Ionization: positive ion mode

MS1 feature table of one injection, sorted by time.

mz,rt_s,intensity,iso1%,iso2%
149.988,1071,2.3e1,-,-
179.991,1071,1.9e1,-,-
116.969,1072,2.4e1,-,-
160.962,1074,2.3e1,-,-
119.958,1074,2.2e1,-,-
122.965,1074,1.8e1,-,-
597.643,1075,2.5e1,-,-
102.955,1075,2.4e1,-,-
127.455,1076,2.7e1,-,-
273.897,1076,2.2e1,-,-
334.784,1076,2.0e1,-,-
245.870,1076,1.9e1,-,-
486.703,1077,2.8e1,-,-
425.787,1077,2.6e1,-,-
217.859,1077,2.5e1,-,-
487.696,1077,2.5e1,-,-
594.615,1078,2.8e1,-,-
185.920,1078,2.7e1,-,-
208.418,1078,1.6e1,-,-
291.820,1079,3.0e1,-,-
419.777,1079,2.8e1,-,-
712.542,1079,2.8e1,-,-
780.481,1079,2.4e1,-,-
471.796,1079,2.3e1,-,-
737.527,1079,1.7e1,-,-
733.513,1079,1.6e1,-,-
296.852,1081,2.8e1,-,-
474.682,1081,2.7e1,-,-
524.669,1081,2.4e1,-,-
668.571,1081,2.2e1,-,-
491.689,1081,2.1e1,-,-
645.588,1082,2.0e1,-,-
184.920,1082,2.0e1,-,-
884.408,1082,1.5e1,-,-
661.569,1083,2.0e1,-,-
961.381,1083,1.3e1,-,-
520.673,1084,2.7e1,-,-
745.507,1084,1.7e1,-,-
631.581,1084,1.5e1,-,-
294.866,1085,3.1e1,-,-
521.679,1085,2.9e1,-,-
401.748,1085,2.7e1,-,-
435.752,1085,2.0e1,-,-
669.550,1085,1.9e1,-,-
804.480,1085,1.8e1,-,-
782.499,1085,1.7e1,-,-
692.535,1086,2.1e1,-,-
637.580,1086,2.0e1,-,-
425.776,1086,1.7e1,-,-
763.504,1086,1.5e1,-,-
665.569,1087,3.1e1,-,-
738.524,1087,1.4e1,-,-
383.838,1088,3.0e1,-,-
856.435,1088,1.2e1,-,-
236.933,1089,1.9e1,-,-
398.745,1090,1.8e1,-,-
666.586,1090,1.6e1,-,-
436.756,1091,2.6e1,-,-
589.659,1091,1.8e1,-,-
431.746,1091,1.2e1,-,-
254.857,1092,1.7e1,-,-
110.976,1093,2.1e1,-,-
621.596,1093,1.3e1,-,-
544.633,1094,1.7e1,-,-
443.762,1095,2.9e1,-,-
449.774,1095,2.0e1,-,-
345.896,1095,1.9e1,-,-
387.834,1095,1.3e1,-,-
308.883,1095,1.0e1,-,-
797.488,1095,8.1e0,-,-
620.595,1096,1.0e1,-,-
540.648,1097,1.1e1,-,-
289.815,1097,1.1e1,-,-
257.853,1098,3.1e1,-,-
441.756,1099,1.8e1,-,-
201.005,1099,1.5e1,-,-
103.961,1099,1.1e1,-,-
384.837,1100,3.1e1,-,-
725.533,1100,1.0e1,-,-
714.575,1100,5.1e0,-,-
274.856,1101,1.2e1,-,-
135.965,1101,1.1e1,-,-
171.973,1101,8.1e0,-,-
297.078,1102,2.3e1,-,-
306.841,1102,1.3e1,-,-
343.886,1103,1.5e1,-,-
383.834,1104,2.9e1,-,-
142.992,1104,2.6e1,-,-
379.839,1104,2.0e1,-,-
294.873,1104,1.2e1,-,-
147.949,1105,2.1e1,-,-
110.976,1105,1.3e1,-,-
119.960,1105,1.0e1,-,-
138.978,1107,2.3e1,-,-
455.742,1107,9.1e0,-,-
386.833,1108,2.3e1,-,-
281.055,1109,2.3e1,-,-
380.839,1109,2.2e1,-,-
161.969,1109,1.7e1,-,-
548.657,1109,1.4e1,-,-
117.960,1110,2.4e1,-,-
342.804,1110,1.4e1,-,-
603.631,1110,7.1e0,-,-
257.846,1111,1.8e1,-,-
682.585,1111,6.1e0,-,-
103.965,1112,1.3e1,-,-
326.845,1112,8.1e0,-,-
497.715,1112,6.1e0,-,-
443.751,1113,1.6e1,-,-
453.768,1113,1.4e1,-,-
126.968,1113,1.4e1,-,-
138.971,1114,2.0e1,-,-
385.838,1114,1.8e1,-,-
255.853,1114,1.3e1,-,-
155.002,1115,1.5e1,-,-
103.961,1115,1.4e1,-,-
108.964,1115,1.3e1,-,-
409.753,1116,9.1e0,-,-
391.282,1116,6.4e0,-,-
108.960,1117,1.1e1,-,-
100.965,1118,1.8e1,-,-
302.850,1118,1.4e1,-,-
110.975,1118,1.3e1,-,-
488.742,1118,1.0e1,-,-
515.694,1118,8.1e0,-,-
385.832,1119,1.9e1,-,-
298.079,1119,1.3e1,-,-
135.948,1119,8.1e0,-,-
185.987,1120,2.2e1,-,-
378.829,1120,1.2e1,-,-
376.838,1120,7.9e0,-,-
290.817,1120,5.1e0,-,-
300.855,1121,1.9e1,-,-
440.767,1121,9.1e0,-,-
403.815,1121,7.1e0,-,-
161.968,1122,2.0e1,-,-
386.843,1122,1.7e1,-,-
100.959,1122,1.5e1,-,-
382.842,1123,2.2e1,-,-
342.813,1123,1.4e1,-,-
221.077,1123,9.1e0,-,-
128.033,1123,5.1e0,-,-
146.954,1125,2.3e1,-,-
125.967,1125,1.5e1,-,-
297.079,1126,3.2e1,-,-
339.815,1126,1.4e1,-,-
343.813,1127,1.6e1,-,-
156.970,1127,1.4e1,-,-
301.843,1127,1.2e1,-,-
429.750,1127,1.2e1,-,-
281.048,1128,2.5e1,-,-
381.839,1128,1.3e1,-,-
116.953,1128,1.2e1,-,-
602.625,1128,5.1e0,-,-
406.720,1129,6.1e0,-,-
149.024,1129,5.1e0,-,-
341.811,1131,1.4e1,-,-
157.967,1131,7.1e0,-,-
100.505,1131,4.1e0,-,-
345.821,1132,1.4e1,-,-
156.966,1132,1.3e1,-,-
403.736,1132,1.1e1,-,-
378.836,1132,9.3e0,-,-
444.757,1132,9.1e0,-,-
289.878,1132,7.1e0,-,-
297.083,1133,3.0e1,-,-
188.978,1133,8.3e0,-,-
195.913,1134,1.7e1,-,-
433.733,1134,1.1e1,-,-
113.938,1135,1.5e1,-,-
146.954,1136,2.1e1,-,-
103.960,1136,1.4e1,-,-
453.754,1136,1.3e1,-,-
138.971,1137,1.6e1,-,-
299.084,1137,9.1e0,-,-
410.782,1138,1.9e1,-,-
263.826,1138,7.1e0,-,-
135.944,1139,2.0e1,-,-
111.975,1139,4.1e0,-,-
163.939,1140,1.8e1,-,-
406.764,1140,1.6e1,-,-
262.858,1140,1.1e1,-,-
298.851,1140,7.1e0,-,-
126.972,1141,9.1e0,-,-
482.684,1141,6.1e0,-,-
281.052,1142,2.7e1,-,-
303.872,1142,1.8e1,-,-
265.862,1142,1.5e1,-,-
382.842,1143,1.5e1,-,-
221.083,1143,1.3e1,-,-
126.972,1143,9.1e0,-,-
179.069,1143,8.1e0,-,-
144.962,1144,2.1e1,-,-
297.859,1144,1.1e1,-,-
381.833,1145,1.6e1,-,-
299.072,1145,1.1e1,-,-
345.807,1145,1.1e1,-,-
124.957,1145,7.9e0,-,-
341.813,1146,1.8e1,-,-
110.974,1146,1.1e1,-,-
